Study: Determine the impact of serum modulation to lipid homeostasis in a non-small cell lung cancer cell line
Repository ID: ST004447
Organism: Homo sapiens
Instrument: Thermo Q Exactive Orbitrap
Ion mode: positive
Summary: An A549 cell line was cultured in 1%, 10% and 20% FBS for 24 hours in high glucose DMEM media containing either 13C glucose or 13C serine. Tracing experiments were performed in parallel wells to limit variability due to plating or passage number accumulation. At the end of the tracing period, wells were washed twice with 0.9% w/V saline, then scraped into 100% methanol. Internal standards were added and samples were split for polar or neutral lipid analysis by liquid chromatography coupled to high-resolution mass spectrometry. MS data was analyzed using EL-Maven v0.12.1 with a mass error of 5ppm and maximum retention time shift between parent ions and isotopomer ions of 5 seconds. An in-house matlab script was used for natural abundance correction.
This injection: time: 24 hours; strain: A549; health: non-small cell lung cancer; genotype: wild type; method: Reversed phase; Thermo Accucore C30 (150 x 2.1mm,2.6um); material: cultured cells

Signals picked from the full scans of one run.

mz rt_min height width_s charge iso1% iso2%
758.655 20.03 3.8e5 10 - - -
771.699 20.03 3.7e5 10 1 41 71
787.682 20.03 3.6e5 5 1 39 92
769.692 20.03 3.3e5 12 1 52 -
791.695 20.03 2.1e5 6 - - -
832.663 20.03 1.2e5 5 - - -
844.721 20.04 5.5e5 9 1 53 -
785.673 20.04 4.5e5 14 1 61 -
833.749 20.04 3.8e5 9 1 43 51
847.705 20.04 3.0e5 8 1 48 74
810.683 20.04 2.8e5 5 1 51 -
766.605 20.04 1.2e5 15 - - -
831.743 20.05 8.4e5 8 - - -
839.679 20.05 7.7e5 10 1 49 62
843.692 20.05 3.2e5 9 1 51 104
770.603 20.05 2.6e5 12 - - -
826.659 20.05 1.6e5 15 - - -
768.611 20.05 1.3e5 20 - - -
888.444 20.05 1.1e5 24 - - -
757.653 20.06 5.7e5 12 - - -
783.669 20.06 3.3e5 12 - - -
797.623 20.06 2.9e5 12 - - -
903.654 20.06 2.3e5 9 1 53 -
620.597 20.06 1.6e5 5 - - -
851.718 20.06 1.5e5 5 - - -
920.645 20.06 1.2e5 9 - - -
824.745 20.07 7.0e5 10 - - -
800.655 20.07 6.0e5 19 - - -
780.657 20.07 5.0e5 10 1 67 39
893.625 20.07 2.2e5 11 - - -
775.711 20.07 1.7e5 11 - - -
786.637 20.07 1.6e5 24 - - -
667.597 20.07 1.5e5 5 - - -
836.165 20.07 1.4e5 6 - - -
680.611 20.07 1.2e5 5 - - -
646.581 20.07 1.1e5 5 - - -
686.573 20.08 1.1e6 5 1 39 10
664.591 20.08 4.4e5 5 1 53 -
579.581 20.08 3.7e5 9 1 42 -
832.745 20.08 3.2e5 9 - - -
481.156 20.08 1.4e5 6 - - -
837.763 20.08 1.2e5 6 - - -
702.548 20.09 2.2e5 4 - - -
826.681 20.10 4.8e5 14 - - -
834.706 20.10 3.6e5 12 - - -
475.414 20.10 2.8e5 6 - - -
756.649 20.10 1.4e5 11 - - -
765.607 20.10 1.4e5 18 - - -
730.530 20.10 1.2e5 23 - - -
698.359 20.10 1.2e5 32 - - -
553.459 20.10 1.1e5 3 - - -
832.699 20.11 6.2e5 10 - - -
825.655 20.11 4.7e5 15 - - -
836.710 20.11 2.3e5 10 1 72 64
852.673 20.11 1.9e5 12 - - -
861.726 20.11 1.4e5 13 - - -
854.679 20.11 1.2e5 2 - - -
800.617 20.12 4.1e5 13 1 50 -
853.642 20.12 1.6e5 11 - - -
1337.409 20.12 1.3e5 5 1 97 -
804.634 20.12 1.1e5 9 - - -
824.652 20.14 9.5e5 13 - - -
833.703 20.14 5.1e5 16 - - -
646.613 20.14 4.0e5 6 1 40 48
784.669 20.14 3.6e5 13 - - -
777.611 20.14 2.7e5 12 1 50 69
712.609 20.14 1.4e5 37 - - -
849.686 20.15 7.5e5 13 - - -
823.671 20.15 7.3e5 15 - - -
505.509 20.15 7.0e5 32 - - -
774.601 20.15 5.4e5 10 1 45 35
850.633 20.15 3.9e5 7 - - -
868.679 20.15 3.8e5 19 - - -
851.638 20.15 3.6e5 12 1 60 -
855.705 20.15 2.8e5 13 - - -
322.077 20.15 2.0e5 177 - - -
668.595 20.15 1.7e5 6 - - -
803.628 20.15 1.3e5 10 - - -
864.647 20.15 1.2e5 13 - - -
830.695 20.16 4.1e5 13 - - -
835.708 20.16 3.1e5 15 - - -
857.712 20.16 2.9e5 12 1 48 70
1354.349 20.16 2.8e5 8 1 59 -
1352.349 20.16 1.7e5 12 1 112 -
854.645 20.16 1.2e5 5 - - -
850.667 20.17 7.9e5 14 1 63 -
827.684 20.17 5.6e5 13 - - -
895.688 20.17 2.9e5 9 1 82 80
851.693 20.17 2.6e5 13 1 74 95
804.725 20.17 2.4e5 9 - - -
874.698 20.17 1.6e5 20 - - -
1031.286 20.17 1.3e5 3 - - -
808.693 20.17 1.2e5 9 - - -
269.069 20.17 1.1e5 199 - - -
797.702 20.18 1.1e6 10 1 50 98
793.689 20.18 9.1e5 11 1 48 96
790.634 20.18 5.6e5 10 - - -
828.687 20.18 5.0e5 12 - - -
795.649 20.18 4.2e5 12 - - -
802.719 20.18 3.8e5 9 - - -
850.690 20.18 3.0e5 14 - - -
875.702 20.18 2.4e5 19 - - -
892.679 20.18 2.3e5 12 - - -
856.710 20.18 2.0e5 12 - - -
899.702 20.18 1.7e5 9 - - -
811.750 20.18 1.7e5 9 - - -
801.671 20.18 1.7e5 9 - - -
785.617 20.18 1.7e5 5 - - -
806.687 20.18 1.4e5 13 - - -
494.529 20.18 1.4e5 5 - - -
780.780 20.18 1.3e5 9 - - -
839.700 20.19 7.5e5 12 1 64 32
794.644 20.19 3.1e5 13 - - -
870.685 20.19 2.2e5 20 - - -
838.631 20.19 1.7e5 15 1 62 -
484.472 20.19 1.6e5 13 - - -
467.445 20.19 1.3e5 11 - - -
825.678 20.20 4.2e5 19 - - -
782.606 20.20 3.6e5 7 1 54 -
805.729 20.20 3.4e5 10 1 52 65
817.680 20.20 3.2e5 5 1 55 -
811.704 20.20 1.2e5 7 - - -
801.715 20.21 8.9e5 9 - - -
831.698 20.21 6.4e5 16 - - -
481.443 20.21 6.3e5 163 - - -
829.692 20.21 6.1e5 16 - - -
803.722 20.21 5.5e5 10 - - -
796.699 20.21 4.2e5 10 - - -
824.674 20.21 4.0e5 16 - - -
871.688 20.21 3.4e5 18 1 84 90
805.684 20.21 3.1e5 10 - - -
803.678 20.21 2.4e5 9 1 74 -
797.656 20.21 2.1e5 9 1 51 -
796.652 20.21 1.8e5 11 - - -
802.674 20.21 1.8e5 8 - - -
809.694 20.21 1.7e5 12 - - -
893.681 20.21 1.4e5 16 - - -
877.708 20.21 1.3e5 20 - - -
811.657 20.22 3.8e5 10 1 33 -
807.690 20.22 2.5e5 9 - - -
506.512 20.22 2.3e5 34 - - -
841.245 20.22 1.4e5 3 2 147 -
489.478 20.24 2.1e5 30 - - -
498.470 20.25 2.2e5 161 - - -
726.624 20.25 1.6e5 17 - - -
824.616 20.26 3.6e5 6 1 62 -
876.707 20.27 1.2e5 16 - - -
399.250 20.27 1.2e5 40 - - -
332.321 20.29 1.1e6 5 1 19 -
652.533 20.29 5.9e5 5 1 35 -
630.598 20.29 3.4e5 6 - - -
820.697 20.29 2.6e5 3 - - -
1250.128 20.29 2.1e5 4 1 75 -
344.321 20.30 1.1e6 6 1 19 -
629.582 20.30 2.9e5 7 - - -
659.634 20.30 2.5e5 5 1 52 -
894.691 20.30 1.6e5 23 - - -
655.598 20.30 1.3e5 6 - - -
897.702 20.31 1.5e5 9 - - -
635.553 20.31 1.5e5 5 - - -
797.655 20.31 1.2e5 6 - - -
920.311 20.35 2.4e5 6 1 74 64
837.681 20.37 5.5e5 12 - - -
740.641 20.38 3.6e5 11 1 56 -
736.754 20.41 2.1e5 9 1 55 -
878.756 20.42 3.4e5 5 2 147 -
878.256 20.42 1.9e5 6 - - -
615.580 20.45 4.5e5 6 1 42 -
638.656 20.45 1.2e5 6 - - -
360.323 20.46 2.2e5 30 - - -
827.701 20.47 1.1e6 11 1 48 28
310.310 20.47 1.6e5 8 - - -
558.489 20.48 3.9e5 8 1 37 -
369.352 20.48 3.3e5 9 1 27 -
811.667 20.48 1.7e5 11 1 56 -
793.698 20.48 1.6e5 10 1 47 -
547.520 20.49 1.6e5 20 1 41 -
675.603 20.49 1.1e5 5 - - -
706.743 20.51 3.1e5 8 1 51 -
647.459 20.51 1.9e5 5 1 42 -
758.607 20.53 3.3e5 9 1 48 -
646.577 20.53 1.3e5 5 - - -
477.464 20.53 1.1e5 27 - - -
811.718 20.60 1.9e5 12 1 56 -
592.587 20.60 1.5e5 5 - - -
370.331 20.60 1.4e5 6 - - -
789.621 20.61 2.9e5 9 - - -
606.542 20.61 1.9e5 5 - - -
611.620 20.61 1.6e5 9 - - -
596.601 20.61 1.4e5 5 - - -
676.575 20.61 1.3e5 5 - - -
607.547 20.61 1.3e5 5 - - -
674.569 20.61 1.2e5 5 - - -
669.613 20.62 5.0e5 6 - - -
784.667 20.62 4.6e5 8 1 52 17
671.620 20.62 4.3e5 6 - - -
584.561 20.62 3.6e5 6 1 37 -
601.587 20.62 2.7e5 6 1 44 -
915.264 20.62 2.3e5 6 - - -
826.668 20.62 1.5e5 32 - - -
853.677 20.62 1.4e5 12 1 52 -
613.627 20.62 1.3e5 5 - - -
372.337 20.62 1.2e5 5 - - -
838.726 20.63 8.5e5 5 1 47 71
915.765 20.63 4.5e5 5 2 118 -
856.694 20.63 4.3e5 6 1 48 60
805.698 20.63 3.4e5 10 1 47 59
860.708 20.63 1.8e5 5 - - -
813.723 20.63 1.5e5 11 1 53 -
808.621 20.63 1.4e5 5 - - -
609.613 20.63 1.3e5 5 - - -
552.574 20.63 1.2e5 5 - - -
666.603 20.63 1.2e5 5 - - -
566.552 20.63 1.1e5 4 - - -
850.673 20.64 9.0e5 6 1 47 21
810.682 20.64 5.8e5 5 1 44 -
842.739 20.64 4.4e5 5 1 50 94
846.752 20.64 4.0e5 6 1 55 82
850.765 20.64 2.7e5 5 1 47 58
313.274 20.64 2.2e5 9 - - -
572.591 20.64 2.0e5 6 1 41 -
809.711 20.64 2.0e5 11 1 54 -
322.304 20.64 1.5e5 5 - - -
590.560 20.64 1.3e5 6 - - -
862.715 20.64 1.2e5 4 - - -
548.560 20.64 1.2e5 5 - - -
588.554 20.64 1.2e5 5 - - -
594.574 20.64 1.2e5 12 - - -
864.722 20.64 1.2e5 2 - - -
580.527 20.64 1.1e5 5 - - -
673.625 20.64 1.1e5 10 - - -
868.733 20.64 1.1e5 3 - - -
316.284 20.65 5.7e5 6 1 16 -
619.527 20.65 5.0e5 8 1 39 -
635.643 20.65 4.9e5 5 1 33 -
566.573 20.65 3.5e5 8 1 40 73
637.650 20.65 3.2e5 4 1 47 -
632.571 20.65 3.1e5 6 1 47 108
636.584 20.65 2.8e5 6 1 41 -
650.621 20.65 2.7e5 5 - - -
582.544 20.65 2.2e5 5 - - -
346.322 20.65 2.1e5 5 - - -
328.324 20.65 2.0e5 5 - - -
354.348 20.65 1.7e5 5 - - -
638.591 20.65 1.5e5 6 - - -
540.534 20.65 1.5e5 6 - - -
580.618 20.65 1.4e5 5 - - -
592.578 20.65 1.4e5 5 - - -
585.604 20.65 1.3e5 5 - - -
583.598 20.65 1.3e5 5 - - -
590.572 20.65 1.3e5 4 - - -
550.569 20.65 1.1e5 4 - - -
629.622 20.66 1.1e6 5 - - -
625.609 20.66 1.1e6 5 1 47 -
653.631 20.66 9.4e5 6 1 49 -
655.640 20.66 9.3e5 6 1 36 69
631.629 20.66 8.2e5 5 1 36 -
344.315 20.66 6.5e5 5 1 24 -
579.534 20.66 6.4e5 7 1 36 -
633.636 20.66 5.8e5 5 1 41 -
342.299 20.66 5.8e5 5 1 18 -
640.587 20.66 5.7e5 6 1 42 30
623.602 20.66 5.3e5 5 1 64 -
622.538 20.66 3.7e5 6 1 38 -
649.618 20.66 3.7e5 6 - - -
639.656 20.66 3.5e5 6 1 48 -
641.662 20.66 3.5e5 5 - - -
608.561 20.66 3.5e5 6 1 47 -
647.610 20.66 3.3e5 6 1 48 -
558.545 20.66 3.3e5 6 - - -
650.560 20.66 3.2e5 7 1 37 24
659.651 20.66 3.2e5 7 1 34 45
621.596 20.66 3.1e5 5 1 59 -
570.584 20.66 2.6e5 6 1 37 -
630.564 20.66 2.6e5 6 1 54 -
326.317 20.66 2.6e5 6 - - -
660.593 20.66 2.4e5 9 1 47 74
324.310 20.66 2.2e5 6 - - -
578.611 20.66 1.8e5 5 - - -
574.598 20.66 1.8e5 5 - - -
576.604 20.66 1.8e5 6 - - -
339.289 20.66 1.6e5 8 - - -
352.341 20.66 1.6e5 5 - - -
592.567 20.66 1.5e5 11 - - -
564.566 20.66 1.4e5 6 - - -
587.611 20.66 1.3e5 5 - - -
596.580 20.66 1.2e5 9 - - -
330.330 20.66 1.1e5 5 - - -
642.605 20.66 1.1e5 6 - - -
656.582 20.67 7.5e5 10 1 45 41
651.625 20.67 6.6e5 7 1 57 -
648.553 20.67 6.3e5 6 1 41 -
341.305 20.67 3.1e5 8 - - -
537.572 20.67 2.8e5 6 1 48 -
995.330 20.67 2.0e5 6 1 82 49
610.567 20.67 1.7e5 6 - - -
594.585 20.67 1.3e5 4 - - -
994.329 20.68 1.9e5 6 - - -
645.543 20.68 1.7e5 6 - - -
356.355 20.68 1.7e5 5 - - -
619.652 20.68 1.7e5 5 - - -
624.544 20.68 1.5e5 5 - - -
482.953 20.68 1.2e5 5 - - -
616.588 20.68 1.2e5 5 - - -
654.667 20.69 7.1e5 5 - - -
676.648 20.69 2.2e5 5 - - -
636.658 20.69 1.9e5 5 - - -
693.628 20.69 1.7e5 6 1 53 -
658.662 20.70 2.6e5 5 1 52 43
664.682 20.70 1.7e5 5 - - -
591.547 20.70 1.1e5 43 - - -
652.643 20.71 5.4e5 5 1 32 -
660.669 20.71 3.2e5 5 1 42 76
672.618 20.71 2.1e5 6 - - -
674.624 20.71 1.8e5 5 - - -
630.620 20.72 6.8e5 7 - - -
670.611 20.72 5.7e5 5 - - -
800.653 20.72 3.7e5 23 1 40 -
654.650 20.72 2.7e5 5 - - -
656.656 20.72 1.4e5 4 - - -
577.566 20.73 4.1e5 20 1 41 -
634.632 20.73 1.4e5 5 - - -
828.649 20.74 2.3e5 9 1 49 47
940.853 20.75 1.2e5 8 1 73 -
503.493 20.79 3.3e5 27 - - -
952.275 20.79 3.1e5 5 2 156 -
495.459 20.79 1.7e5 197 - - -
622.614 20.80 3.8e5 6 1 49 25
834.679 20.80 2.1e5 6 1 43 -
604.603 20.80 1.6e5 6 - - -
812.699 20.81 5.8e5 5 1 22 -
563.534 20.83 2.0e5 105 - - -
504.497 20.83 1.3e5 29 - - -
845.730 20.85 1.8e5 14 - - -
899.720 20.88 2.4e5 15 - - -
847.736 20.88 1.6e5 8 - - -
844.727 20.89 1.8e5 12 - - -
522.561 20.89 1.5e5 5 - - -
846.673 20.89 1.2e5 6 - - -
871.698 20.90 6.3e5 12 - - -
896.710 20.90 3.1e5 13 - - -
881.731 20.90 2.2e5 13 - - -
856.719 20.90 1.9e5 12 - - -
860.732 20.90 1.8e5 13 - - -
920.710 20.90 1.7e5 10 - - -
938.838 20.90 1.5e5 7 - - -
853.709 20.91 2.3e5 12 1 84 -
863.698 20.91 2.0e5 13 - - -
852.706 20.91 1.9e5 10 - - -
863.743 20.91 1.5e5 12 1 44 -
857.663 20.91 1.3e5 5 - - -
877.718 20.92 7.1e5 11 1 51 56
872.701 20.92 5.9e5 12 - - -
852.647 20.92 4.1e5 7 1 78 49
857.722 20.92 3.0e5 12 1 80 103
923.719 20.92 2.2e5 12 1 84 94
883.738 20.92 2.1e5 12 1 68 100
847.715 20.92 1.6e5 9 1 56 -
902.729 20.92 1.5e5 16 - - -
870.694 20.93 1.1e6 12 - - -
802.669 20.93 9.0e5 13 1 52 21
852.683 20.93 5.1e5 10 1 50 -
836.769 20.93 3.2e5 10 - - -
841.785 20.93 3.1e5 9 - - -
897.715 20.93 2.0e5 13 1 76 -
851.729 20.93 1.7e5 8 - - -
887.751 20.93 1.6e5 13 1 63 81
895.640 20.93 1.6e5 12 - - -
922.717 20.93 1.4e5 10 - - -
777.658 20.93 1.4e5 8 - - -
921.713 20.93 1.1e5 13 - - -
844.678 20.94 5.8e5 15 1 51 37
837.773 20.94 4.9e5 10 1 44 75
851.702 20.94 3.6e5 15 - - -
855.715 20.94 2.6e5 12 - - -
1068.347 20.94 2.6e5 6 1 99 85
654.649 20.94 1.8e5 5 - - -
634.631 20.94 1.6e5 6 - - -
847.688 20.95 4.9e5 13 1 79 93
648.628 20.95 4.5e5 6 1 60 64
652.642 20.95 3.3e5 5 1 37 -
845.709 20.95 2.6e5 9 - - -
861.736 20.95 2.3e5 13 1 58 -
900.724 20.95 2.0e5 18 - - -
843.792 20.95 1.9e5 10 - - -
828.682 20.95 1.5e5 20 - - -
672.616 20.95 1.3e5 5 - - -
632.625 20.95 1.3e5 6 - - -
845.800 20.95 1.2e5 10 - - -
660.668 20.95 1.2e5 4 - - -
882.734 20.96 1.4e5 13 - - -
670.611 20.96 1.4e5 6 - - -
842.789 20.96 1.4e5 8 - - -
835.766 20.97 6.2e5 10 - - -
989.282 20.97 3.9e5 5 2 160 -
841.695 20.97 2.9e5 9 1 40 79
901.726 20.97 2.1e5 16 - - -
630.618 20.97 2.0e5 6 1 47 -
927.733 20.97 1.7e5 10 - - -
878.698 20.97 1.3e5 15 - - -
